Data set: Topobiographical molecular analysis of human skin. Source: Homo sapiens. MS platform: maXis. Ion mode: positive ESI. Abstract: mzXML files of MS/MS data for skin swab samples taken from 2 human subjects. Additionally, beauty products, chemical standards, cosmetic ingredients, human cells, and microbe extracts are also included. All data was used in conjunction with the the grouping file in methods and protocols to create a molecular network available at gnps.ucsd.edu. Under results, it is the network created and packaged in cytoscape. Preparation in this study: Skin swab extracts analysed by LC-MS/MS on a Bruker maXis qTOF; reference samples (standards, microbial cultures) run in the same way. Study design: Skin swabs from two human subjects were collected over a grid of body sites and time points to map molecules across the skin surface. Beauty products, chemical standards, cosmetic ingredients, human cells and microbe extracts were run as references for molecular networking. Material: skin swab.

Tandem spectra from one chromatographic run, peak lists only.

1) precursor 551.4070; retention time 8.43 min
115.112; I=107
117.091; I=154
173.154; I=322
174.157; I=103
214.157; I=156
231.196; I=103
233.177; I=92
243.179; I=99
272.192; I=103
359.261; I=116
539.914; I=475
540.415; I=400
540.918; I=211
541.423; I=112
542.391; I=349
542.895; I=177
543.399; I=125
543.903; I=101
548.426; I=646
548.928; I=564
549.431; I=269
551.406; I=1000

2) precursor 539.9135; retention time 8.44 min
115.112; I=384
117.091; I=333
173.154; I=871
214.155; I=181
231.196; I=398
233.177; I=259
234.179; I=204
241.198; I=375
251.180; I=171
266.246; I=185
269.720; I=366
270.219; I=185
289.238; I=338
291.220; I=264
298.740; I=231
299.245; I=241
347.279; I=375
356.787; I=190
357.283; I=176
414.823; I=218
422.354; I=167
539.914; I=1000

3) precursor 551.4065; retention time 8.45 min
115.113; I=202
117.091; I=132
173.154; I=414
175.132; I=110
214.155; I=79
231.196; I=133
233.174; I=92
243.177; I=93
269.719; I=137
272.197; I=117
298.738; I=83
301.216; I=69
539.911; I=387
540.415; I=453
540.916; I=227
541.417; I=70
542.391; I=376
542.891; I=179
548.425; I=474
548.929; I=602
549.427; I=352
551.405; I=1000

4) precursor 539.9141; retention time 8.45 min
115.112; I=308
117.091; I=257
173.154; I=764
174.156; I=130
175.133; I=189
214.155; I=246
231.197; I=373
233.176; I=378
234.179; I=124
241.201; I=109
243.178; I=106
250.195; I=111
251.184; I=127
269.717; I=194
272.703; I=106
289.236; I=117
298.740; I=153
301.718; I=114
327.758; I=106
347.281; I=124
481.877; I=114
539.912; I=1000

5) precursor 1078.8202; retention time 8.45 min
97.061; I=16
115.110; I=15
117.091; I=41
135.097; I=16
157.127; I=15
173.153; I=41
175.130; I=21
227.199; I=27
231.194; I=29
261.145; I=15
289.243; I=30
311.085; I=15
347.277; I=18
408.232; I=16
658.868; I=15
911.615; I=15
1062.794; I=21
1071.402; I=15
1071.734; I=19
1074.776; I=18
1076.750; I=21
1078.820; I=1000

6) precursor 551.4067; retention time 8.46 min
115.112; I=201
117.091; I=86
173.154; I=315
174.156; I=79
214.156; I=126
231.196; I=168
233.175; I=148
269.720; I=137
272.197; I=102
298.740; I=84
301.218; I=78
539.912; I=492
540.413; I=500
540.916; I=219
541.419; I=73
542.390; I=390
542.892; I=307
543.391; I=72
548.426; I=559
548.929; I=539
549.430; I=297
551.406; I=1000

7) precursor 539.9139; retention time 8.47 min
115.111; I=387
117.092; I=379
173.154; I=961
174.159; I=218
175.131; I=259
214.156; I=128
231.195; I=409
233.175; I=495
234.175; I=143
243.179; I=161
251.187; I=134
269.718; I=544
272.193; I=200
298.742; I=303
299.241; I=246
301.217; I=202
327.760; I=222
330.238; I=169
347.281; I=171
405.320; I=196
480.380; I=157
539.912; I=1000

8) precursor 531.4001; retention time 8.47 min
115.112; I=391
116.079; I=122
117.091; I=434
136.107; I=89
141.114; I=395
159.135; I=89
173.155; I=1000
174.156; I=105
175.131; I=349
176.133; I=112
203.168; I=132
231.194; I=178
232.194; I=168
233.173; I=352
234.181; I=174
291.217; I=188
309.223; I=92
349.258; I=273
350.267; I=105
367.267; I=118
528.388; I=151
529.395; I=135

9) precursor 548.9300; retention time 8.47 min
115.112; I=163
117.091; I=146
173.154; I=397
175.133; I=91
214.153; I=71
231.195; I=176
233.175; I=102
243.174; I=95
269.718; I=173
272.195; I=70
298.740; I=136
301.220; I=54
327.761; I=104
405.318; I=64
539.913; I=984
540.416; I=805
540.916; I=241
541.418; I=83
542.390; I=405
542.892; I=157
543.395; I=116
548.927; I=1000

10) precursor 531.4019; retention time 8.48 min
115.112; I=718
117.091; I=385
173.154; I=1000
174.155; I=348
175.133; I=420
176.136; I=91
204.151; I=108
231.196; I=157
233.176; I=377
234.171; I=99
261.211; I=97
289.229; I=114
291.216; I=427
347.244; I=83
347.281; I=93
349.258; I=193
350.262; I=89
407.301; I=135
465.336; I=155
523.386; I=81
529.403; I=114
531.398; I=130

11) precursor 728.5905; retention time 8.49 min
119.080; I=39
133.085; I=68
136.125; I=37
155.181; I=43
172.117; I=36
177.109; I=57
221.139; I=61
253.292; I=61
255.232; I=37
261.123; I=37
265.254; I=41
309.192; I=53
337.104; I=109
341.342; I=86
358.267; I=41
493.887; I=39
710.964; I=41
711.565; I=269
712.557; I=94
713.577; I=114
714.574; I=57
728.587; I=1000

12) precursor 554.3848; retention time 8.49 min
115.112; I=116
173.152; I=183
174.156; I=108
185.133; I=85
214.155; I=95
231.194; I=116
243.176; I=146
244.186; I=72
272.195; I=131
289.234; I=61
291.223; I=56
301.222; I=75
487.328; I=72
542.392; I=273
542.893; I=302
543.391; I=125
550.853; I=88
550.904; I=756
551.405; I=1000
551.908; I=887
552.408; I=289
554.385; I=528

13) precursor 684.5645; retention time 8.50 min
97.100; I=36
125.056; I=37
131.072; I=39
133.083; I=39
177.106; I=37
205.148; I=52
221.146; I=67
227.137; I=37
233.163; I=37
255.156; I=41
265.170; I=41
371.260; I=39
381.944; I=50
415.253; I=41
617.220; I=41
631.493; I=45
644.241; I=37
667.535; I=226
668.540; I=120
681.981; I=37
682.372; I=37
684.559; I=1000

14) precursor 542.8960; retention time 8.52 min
115.111; I=507
117.092; I=257
173.154; I=1000
174.158; I=142
175.130; I=218
214.157; I=525
231.195; I=675
232.188; I=145
233.176; I=322
243.176; I=549
269.721; I=215
270.223; I=145
272.194; I=183
289.241; I=198
291.214; I=150
299.241; I=265
330.237; I=224
356.777; I=162
539.909; I=183
540.415; I=637
540.915; I=156
542.893; I=192

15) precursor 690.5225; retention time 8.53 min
113.131; I=258
133.085; I=204
147.116; I=247
236.148; I=215
251.053; I=226
263.228; I=204
266.172; I=237
303.145; I=204
311.288; I=183
312.303; I=204
352.245; I=204
360.257; I=204
405.317; I=247
408.361; I=204
433.257; I=226
477.413; I=204
491.389; I=237
549.481; I=237
613.334; I=215
687.574; I=333
688.528; I=204
690.518; I=1000

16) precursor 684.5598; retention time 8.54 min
101.060; I=98
133.084; I=79
155.142; I=61
158.023; I=56
177.115; I=56
227.205; I=91
229.195; I=51
309.195; I=56
322.172; I=58
329.252; I=56
349.750; I=65
369.265; I=51
385.362; I=68
497.375; I=84
517.434; I=56
596.508; I=51
622.378; I=51
658.347; I=56
667.536; I=210
668.528; I=112
670.547; I=86
684.562; I=1000

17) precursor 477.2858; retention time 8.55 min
89.058; I=54
95.083; I=54
103.018; I=70
121.102; I=62
147.118; I=57
149.131; I=90
189.096; I=165
198.141; I=57
219.171; I=57
227.170; I=57
231.175; I=62
255.229; I=57
277.147; I=186
307.182; I=85
344.209; I=57
397.329; I=1000
398.330; I=245
399.339; I=77
403.242; I=70
435.385; I=57
460.309; I=95
477.287; I=204

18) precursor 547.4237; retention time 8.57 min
101.062; I=93
115.078; I=174
115.112; I=151
117.090; I=136
141.117; I=109
173.153; I=151
233.174; I=97
269.724; I=271
298.733; I=93
301.216; I=101
327.753; I=140
441.377; I=93
481.404; I=105
524.289; I=97
533.902; I=109
539.494; I=136
539.913; I=1000
540.000; I=143
540.416; I=644
540.917; I=256
542.384; I=128
542.872; I=136

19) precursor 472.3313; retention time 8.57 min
91.059; I=46
119.086; I=54
133.083; I=51
141.113; I=46
151.098; I=202
152.101; I=46
205.200; I=54
243.156; I=49
277.147; I=117
323.294; I=97
365.164; I=51
374.805; I=51
374.995; I=46
375.346; I=1000
375.402; I=46
376.350; I=226
392.373; I=156
393.378; I=51
397.359; I=63
421.258; I=51
459.298; I=153
469.322; I=54

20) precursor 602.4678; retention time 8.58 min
115.108; I=160
141.113; I=160
147.101; I=168
227.202; I=160
247.184; I=160
255.230; I=296
308.202; I=192
315.283; I=152
320.159; I=168
326.160; I=152
387.446; I=168
395.318; I=200
469.363; I=176
500.257; I=168
503.334; I=168
517.311; I=176
529.286; I=160
582.432; I=160
583.421; I=160
600.428; I=160
600.482; I=232
602.468; I=1000

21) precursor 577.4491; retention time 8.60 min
101.098; I=67
117.092; I=155
173.152; I=152
215.151; I=76
232.156; I=73
233.178; I=79
264.863; I=70
272.203; I=110
328.300; I=76
333.236; I=70
365.784; I=79
445.309; I=81
463.354; I=121
478.331; I=70
540.414; I=73
568.936; I=332
569.434; I=343
571.414; I=129
571.912; I=126
572.412; I=126
575.427; I=107
577.448; I=1000

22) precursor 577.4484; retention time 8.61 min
115.112; I=100
117.090; I=61
173.154; I=135
175.136; I=86
231.194; I=73
233.179; I=68
269.716; I=74
270.221; I=64
291.217; I=59
298.739; I=132
389.249; I=62
558.484; I=44
568.934; I=368
569.434; I=191
569.936; I=153
570.443; I=45
570.928; I=44
571.409; I=74
571.909; I=127
575.370; I=53
575.424; I=53
577.448; I=1000

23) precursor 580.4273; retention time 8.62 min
115.113; I=145
116.117; I=85
117.091; I=145
173.154; I=316
174.156; I=71
231.196; I=71
233.175; I=157
269.717; I=134
291.218; I=94
298.743; I=111
568.936; I=297
569.437; I=431
569.937; I=131
571.409; I=228
571.906; I=187
572.418; I=127
577.445; I=933
577.949; I=1000
578.327; I=81
578.451; I=475
578.525; I=113
580.430; I=689

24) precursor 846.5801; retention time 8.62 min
109.099; I=117
133.091; I=93
189.117; I=72
199.187; I=72
227.198; I=725
228.204; I=287
255.232; I=1000
256.237; I=234
259.163; I=66
273.229; I=69
327.217; I=72
419.214; I=75
481.263; I=69
575.896; I=75
808.000; I=162
809.015; I=69
816.495; I=90
838.073; I=99
838.565; I=75
840.535; I=69
843.600; I=120
846.577; I=602

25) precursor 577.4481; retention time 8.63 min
115.076; I=32
115.113; I=68
117.092; I=68
173.155; I=126
174.159; I=35
175.132; I=30
214.156; I=37
231.197; I=37
232.196; I=34
233.174; I=56
269.718; I=53
272.204; I=28
298.740; I=27
347.286; I=30
568.934; I=381
569.435; I=221
569.938; I=123
570.438; I=66
571.412; I=110
571.913; I=81
572.417; I=42
577.448; I=1000

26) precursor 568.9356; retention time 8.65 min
115.111; I=675
117.091; I=337
173.154; I=990
174.156; I=220
175.135; I=127
214.156; I=147
231.195; I=491
233.172; I=276
241.204; I=159
243.176; I=147
252.189; I=127
269.720; I=448
272.198; I=186
289.236; I=152
291.220; I=198
298.741; I=203
299.242; I=144
301.216; I=142
327.759; I=235
347.276; I=296
405.320; I=147
568.934; I=1000

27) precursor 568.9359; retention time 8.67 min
115.111; I=295
117.091; I=197
173.154; I=782
174.158; I=103
175.132; I=117
214.155; I=105
231.196; I=426
232.201; I=86
233.176; I=212
241.201; I=112
243.175; I=128
269.721; I=384
270.222; I=89
272.199; I=145
298.740; I=222
299.242; I=135
301.220; I=91
327.761; I=178
330.239; I=121
356.781; I=95
405.319; I=134
568.934; I=1000

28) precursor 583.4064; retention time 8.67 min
115.112; I=97
173.154; I=192
214.155; I=117
231.195; I=56
233.176; I=50
243.177; I=82
272.196; I=96
272.697; I=38
301.218; I=74
347.284; I=33
359.763; I=47
429.283; I=40
505.337; I=33
571.411; I=116
571.912; I=208
572.413; I=107
572.909; I=36
579.927; I=761
580.427; I=1000
580.928; I=800
581.427; I=361
583.405; I=438

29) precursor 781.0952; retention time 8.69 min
115.110; I=165
117.092; I=205
173.156; I=257
174.158; I=76
227.201; I=449
228.203; I=113
231.193; I=142
233.179; I=102
243.122; I=134
255.232; I=617
256.235; I=178
273.211; I=100
313.168; I=68
337.103; I=126
349.244; I=71
407.299; I=81
421.327; I=68
693.993; I=68
772.095; I=110
779.240; I=81
779.551; I=94
781.098; I=1000

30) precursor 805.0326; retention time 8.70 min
133.088; I=148
135.118; I=105
141.113; I=245
199.171; I=125
225.113; I=105
227.199; I=926
228.205; I=230
255.231; I=965
256.235; I=206
257.238; I=101
261.125; I=128
283.266; I=237
331.174; I=105
365.131; I=272
465.368; I=101
479.718; I=101
663.449; I=109
797.520; I=121
802.552; I=794
802.871; I=97
803.056; I=688
805.030; I=1000

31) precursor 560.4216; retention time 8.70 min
115.112; I=698
117.090; I=278
118.097; I=84
141.114; I=88
157.122; I=107
173.154; I=1000
174.155; I=211
175.133; I=631
203.168; I=121
231.197; I=323
232.201; I=107
233.175; I=462
261.206; I=102
289.236; I=79
291.218; I=160
349.259; I=290
350.252; I=95
425.316; I=79
465.343; I=135
490.944; I=86
524.383; I=116
558.900; I=84

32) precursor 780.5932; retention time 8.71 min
115.111; I=229
117.091; I=78
133.087; I=130
173.153; I=163
175.133; I=159
227.201; I=431
228.199; I=105
231.198; I=70
255.233; I=641
283.262; I=99
299.259; I=74
347.285; I=68
419.215; I=80
465.375; I=118
591.523; I=95
772.078; I=111
772.566; I=70
773.472; I=60
780.593; I=1000

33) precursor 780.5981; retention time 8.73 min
115.114; I=59
117.090; I=80
133.085; I=114
173.153; I=177
173.186; I=39
174.156; I=56
175.132; I=80
227.200; I=247
228.205; I=59
231.196; I=64
233.174; I=44
239.142; I=39
255.231; I=220
256.235; I=85
331.176; I=46
347.281; I=47
772.082; I=39
772.599; I=46
773.079; I=43
773.519; I=46
778.522; I=60
780.593; I=1000

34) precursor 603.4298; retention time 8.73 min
99.044; I=111
173.154; I=61
199.169; I=144
200.164; I=61
227.201; I=1000
228.203; I=208
255.232; I=92
292.219; I=78
297.196; I=58
331.195; I=58
356.782; I=69
370.762; I=58
557.311; I=61
564.388; I=72
597.975; I=72
600.440; I=103
601.392; I=78
601.432; I=117
601.499; I=89
601.846; I=61
601.909; I=64
603.421; I=819

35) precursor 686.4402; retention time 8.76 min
105.073; I=137
121.104; I=144
123.116; I=137
169.038; I=164
175.133; I=247
176.113; I=144
225.184; I=151
231.203; I=130
255.233; I=130
265.251; I=151
267.006; I=130
276.071; I=130
295.232; I=137
324.131; I=130
339.291; I=130
384.147; I=233
407.205; I=130
440.221; I=144
465.357; I=158
563.879; I=158
665.470; I=137
686.442; I=1000

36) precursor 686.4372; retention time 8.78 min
121.101; I=81
133.090; I=102
157.099; I=98
199.164; I=85
209.117; I=110
249.145; I=98
265.099; I=85
269.709; I=89
329.076; I=150
383.138; I=89
395.269; I=85
416.281; I=106
419.232; I=85
519.407; I=85
535.405; I=93
665.457; I=142
666.456; I=224
667.464; I=93
674.979; I=93
683.490; I=98
684.458; I=155
686.436; I=1000

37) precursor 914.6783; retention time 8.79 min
141.113; I=71
173.126; I=71
189.120; I=62
199.171; I=62
207.101; I=62
227.200; I=1000
228.204; I=312
237.074; I=62
241.179; I=71
255.233; I=140
288.959; I=62
324.883; I=68
339.189; I=62
359.272; I=88
375.151; I=71
497.357; I=65
583.305; I=68
587.375; I=71
617.225; I=68
898.651; I=94
911.068; I=68
914.680; I=649

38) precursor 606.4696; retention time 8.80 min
115.112; I=118
117.091; I=163
133.087; I=56
173.153; I=238
174.156; I=81
199.161; I=73
227.203; I=79
231.193; I=69
233.168; I=90
269.720; I=99
356.786; I=96
423.337; I=64
429.277; I=60
465.373; I=105
466.381; I=66
589.559; I=62
597.956; I=426
598.456; I=417
598.957; I=86
600.415; I=60
604.432; I=86
606.468; I=1000

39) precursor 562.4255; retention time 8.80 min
111.975; I=95
133.088; I=95
141.113; I=213
142.119; I=150
169.032; I=91
173.160; I=99
199.168; I=91
214.152; I=95
227.203; I=356
231.197; I=178
393.232; I=103
463.392; I=245
480.423; I=672
481.432; I=304
485.312; I=95
485.381; I=1000
486.387; I=253
525.437; I=103
539.457; I=115
559.389; I=158
560.383; I=119
562.422; I=644

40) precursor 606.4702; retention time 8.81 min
115.111; I=65
117.091; I=24
137.106; I=20
173.154; I=87
231.197; I=53
233.174; I=45
269.719; I=34
272.191; I=21
298.744; I=32
328.258; I=25
330.743; I=19
356.783; I=26
445.316; I=29
465.371; I=19
529.401; I=20
563.365; I=20
597.954; I=240
598.453; I=124
598.953; I=56
599.460; I=28
600.431; I=35
606.469; I=1000

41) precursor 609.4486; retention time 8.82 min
115.112; I=108
117.092; I=93
173.153; I=246
175.133; I=80
231.195; I=80
269.721; I=128
272.195; I=86
289.238; I=53
298.738; I=78
405.315; I=81
423.356; I=59
597.954; I=233
598.457; I=363
598.956; I=160
599.454; I=60
600.431; I=183
600.936; I=80
601.434; I=83
606.468; I=877
606.969; I=1000
607.472; I=492
609.449; I=893

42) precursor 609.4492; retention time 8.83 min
115.112; I=161
117.092; I=99
173.154; I=221
175.133; I=69
231.195; I=128
233.174; I=80
243.176; I=53
269.720; I=57
298.736; I=62
423.361; I=78
597.956; I=288
598.455; I=278
598.960; I=190
599.461; I=50
600.431; I=132
600.933; I=100
601.435; I=55
606.469; I=1000
606.775; I=45
606.971; I=925
607.473; I=400
609.448; I=840

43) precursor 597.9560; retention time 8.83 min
115.111; I=230
141.113; I=291
159.137; I=75
173.153; I=641
193.144; I=73
231.198; I=309
233.174; I=265
241.196; I=89
243.174; I=139
269.718; I=226
289.235; I=97
291.218; I=119
298.741; I=141
299.738; I=79
301.219; I=139
327.759; I=156
330.241; I=99
347.278; I=73
451.249; I=91
483.366; I=75
581.387; I=105
597.956; I=1000

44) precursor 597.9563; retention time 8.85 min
115.112; I=205
117.091; I=250
141.114; I=124
173.154; I=544
174.159; I=75
175.130; I=112
214.155; I=123
231.196; I=263
233.175; I=214
241.122; I=79
243.176; I=118
269.720; I=202
270.221; I=72
272.197; I=190
289.240; I=100
290.238; I=60
298.741; I=249
327.762; I=127
347.277; I=74
365.788; I=83
405.323; I=82
597.954; I=1000

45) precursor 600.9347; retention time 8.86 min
115.112; I=506
117.092; I=467
141.114; I=286
173.153; I=1000
174.157; I=215
175.133; I=270
214.155; I=243
231.195; I=780
233.173; I=586
241.197; I=206
243.175; I=439
269.720; I=339
270.220; I=192
272.196; I=307
301.219; I=268
327.759; I=350
463.359; I=178
524.450; I=176
597.955; I=538
598.454; I=895
598.961; I=364
600.934; I=318

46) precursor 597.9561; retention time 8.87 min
115.111; I=430
117.090; I=145
141.113; I=79
173.154; I=987
175.132; I=163
214.155; I=88
231.195; I=273
233.175; I=212
241.200; I=100
243.175; I=116
269.718; I=347
270.219; I=114
272.197; I=93
289.236; I=168
298.740; I=234
299.244; I=115
301.217; I=103
327.763; I=177
330.239; I=84
347.279; I=100
356.783; I=84
597.956; I=1000

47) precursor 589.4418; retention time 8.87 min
115.112; I=349
117.091; I=514
173.154; I=1000
174.157; I=161
175.132; I=603
199.167; I=201
203.165; I=153
227.201; I=281
231.195; I=277
232.200; I=221
233.175; I=599
234.175; I=125
249.211; I=169
289.237; I=205
291.216; I=197
303.228; I=137
347.281; I=120
465.339; I=149
508.447; I=145
541.397; I=181
581.431; I=120
586.924; I=157

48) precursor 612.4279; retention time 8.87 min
115.112; I=55
117.092; I=23
173.154; I=143
185.135; I=23
214.153; I=57
231.196; I=49
243.177; I=60
272.197; I=29
301.218; I=27
371.241; I=23
529.405; I=33
530.411; I=27
600.434; I=53
600.935; I=94
601.437; I=65
608.947; I=809
609.385; I=21
609.449; I=1000
609.950; I=401
610.450; I=191
612.428; I=311

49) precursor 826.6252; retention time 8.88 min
142.114; I=104
199.171; I=131
227.200; I=1000
227.262; I=88
228.206; I=192
233.133; I=85
252.132; I=85
255.235; I=123
283.265; I=231
300.340; I=104
318.713; I=119
336.277; I=100
353.220; I=85
411.097; I=119
477.326; I=146
631.410; I=112
718.124; I=158
760.342; I=88
809.596; I=277
810.607; I=104
825.075; I=100
826.624; I=916

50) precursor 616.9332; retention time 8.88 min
104.999; I=72
141.112; I=112
173.156; I=125
231.192; I=89
233.177; I=72
249.217; I=72
280.196; I=72
284.706; I=76
287.049; I=72
334.260; I=86
354.233; I=76
414.819; I=72
579.336; I=82
608.419; I=161
608.910; I=148
608.984; I=76
609.920; I=76
610.434; I=132
613.441; I=141
614.473; I=115
615.152; I=86
616.933; I=1000

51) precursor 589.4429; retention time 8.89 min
115.076; I=198
115.111; I=329
117.092; I=335
173.116; I=129
173.155; I=1000
174.157; I=154
175.134; I=392
227.198; I=91
231.197; I=577
232.196; I=94
233.173; I=451
289.236; I=129
290.238; I=132
291.217; I=216
295.225; I=88
335.222; I=107
349.258; I=129
407.303; I=125
541.395; I=110
581.422; I=198
587.413; I=141
589.449; I=103

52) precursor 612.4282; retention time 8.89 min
115.113; I=53
117.090; I=42
173.154; I=106
185.135; I=28
214.156; I=57
231.194; I=55
243.176; I=78
272.196; I=32
289.236; I=23
301.216; I=49
330.241; I=33
429.282; I=22
529.408; I=37
530.409; I=30
600.431; I=82
600.934; I=83
601.435; I=42
608.946; I=782
609.448; I=1000
609.950; I=606
610.450; I=256
612.428; I=339

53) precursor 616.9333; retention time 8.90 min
141.117; I=90
173.155; I=211
231.191; I=120
251.160; I=86
280.191; I=113
295.194; I=98
295.235; I=90
304.233; I=90
339.071; I=86
367.256; I=90
502.389; I=83
606.601; I=90
608.416; I=128
608.923; I=293
609.432; I=139
612.741; I=102
613.426; I=241
613.481; I=86
613.935; I=132
614.457; I=173
616.934; I=1000

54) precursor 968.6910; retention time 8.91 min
99.046; I=81
111.081; I=73
133.083; I=70
175.075; I=70
193.053; I=84
199.167; I=110
200.167; I=77
227.201; I=1000
228.203; I=253
235.095; I=70
255.227; I=143
255.247; I=150
283.266; I=70
303.127; I=84
309.299; I=73
477.448; I=70
676.380; I=103
734.960; I=70
885.067; I=73
886.049; I=70
966.777; I=81
968.682; I=535

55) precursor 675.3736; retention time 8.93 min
126.066; I=77
139.073; I=88
184.903; I=77
212.129; I=81
226.951; I=88
233.114; I=81
237.067; I=102
261.111; I=105
300.065; I=77
321.263; I=102
337.109; I=140
340.758; I=81
351.264; I=77
397.145; I=77
439.210; I=88
505.952; I=84
555.415; I=172
555.619; I=112
556.423; I=172
595.396; I=91
611.430; I=81
675.373; I=1000

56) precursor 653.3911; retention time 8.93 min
143.104; I=97
227.202; I=124
242.202; I=86
255.238; I=157
314.204; I=94
339.280; I=82
347.203; I=86
349.255; I=97
525.921; I=82
531.333; I=90
570.481; I=157
573.433; I=1000
574.205; I=94
574.434; I=405
575.439; I=169
600.686; I=82
611.341; I=82
611.446; I=139
611.922; I=82
627.397; I=139
628.887; I=86
651.467; I=124

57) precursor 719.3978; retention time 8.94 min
142.939; I=80
177.114; I=77
207.104; I=73
221.086; I=77
227.203; I=73
228.226; I=100
241.200; I=77
263.196; I=90
283.261; I=93
309.284; I=163
310.284; I=173
395.305; I=73
445.241; I=73
488.292; I=73
599.452; I=257
600.461; I=120
612.423; I=73
615.749; I=77
616.751; I=80
617.383; I=90
717.480; I=113
719.399; I=1000

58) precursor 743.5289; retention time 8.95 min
115.076; I=43
116.049; I=38
227.202; I=99
284.265; I=42
338.311; I=42
444.847; I=40
445.313; I=45
457.321; I=42
519.421; I=40
543.346; I=110
544.362; I=43
555.375; I=60
617.468; I=61
661.497; I=127
663.494; I=43
723.562; I=49
735.012; I=40
739.580; I=45
740.198; I=49
740.880; I=42
741.525; I=47
743.529; I=1000

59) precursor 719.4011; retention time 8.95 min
107.090; I=41
233.162; I=45
239.089; I=98
247.187; I=41
279.225; I=45
283.114; I=66
284.254; I=41
302.204; I=41
309.133; I=55
309.277; I=77
447.199; I=43
599.453; I=193
600.449; I=134
601.458; I=54
610.079; I=47
610.727; I=41
611.636; I=43
657.965; I=41
697.851; I=45
716.531; I=73
717.574; I=43
719.399; I=1000

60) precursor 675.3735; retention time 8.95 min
116.113; I=89
216.068; I=82
227.199; I=193
231.206; I=100
261.705; I=82
272.705; I=89
277.222; I=86
279.188; I=82
298.736; I=97
299.944; I=82
301.220; I=89
355.279; I=86
403.290; I=86
424.320; I=115
555.424; I=97
556.414; I=123
595.472; I=138
619.523; I=108
672.460; I=108
672.508; I=119
673.512; I=100
675.372; I=1000

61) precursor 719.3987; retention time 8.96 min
139.153; I=31
227.202; I=36
239.086; I=34
240.176; I=44
265.100; I=36
279.135; I=31
287.146; I=33
309.133; I=36
309.279; I=49
330.234; I=36
334.893; I=32
383.161; I=32
518.501; I=38
599.448; I=163
600.452; I=65
611.720; I=30
617.462; I=32
618.473; I=67
716.531; I=42
717.212; I=31
717.514; I=30
719.399; I=1000

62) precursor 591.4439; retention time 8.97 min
97.065; I=79
115.113; I=92
117.091; I=206
141.117; I=89
173.155; I=130
200.142; I=73
203.131; I=82
213.121; I=82
233.172; I=184
269.725; I=73
276.841; I=73
303.217; I=85
307.808; I=73
313.288; I=73
323.298; I=108
327.756; I=79
407.303; I=85
552.890; I=73
583.421; I=76
589.407; I=127
589.450; I=174
591.447; I=1000

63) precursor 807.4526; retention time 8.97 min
87.043; I=58
135.125; I=49
171.135; I=73
192.104; I=56
195.152; I=49
227.203; I=87
233.173; I=82
255.229; I=49
291.210; I=53
292.267; I=49
293.884; I=53
309.276; I=58
328.145; I=78
455.345; I=53
515.716; I=58
687.500; I=189
688.510; I=96
703.456; I=51
706.507; I=69
712.428; I=127
719.408; I=60
807.452; I=1000
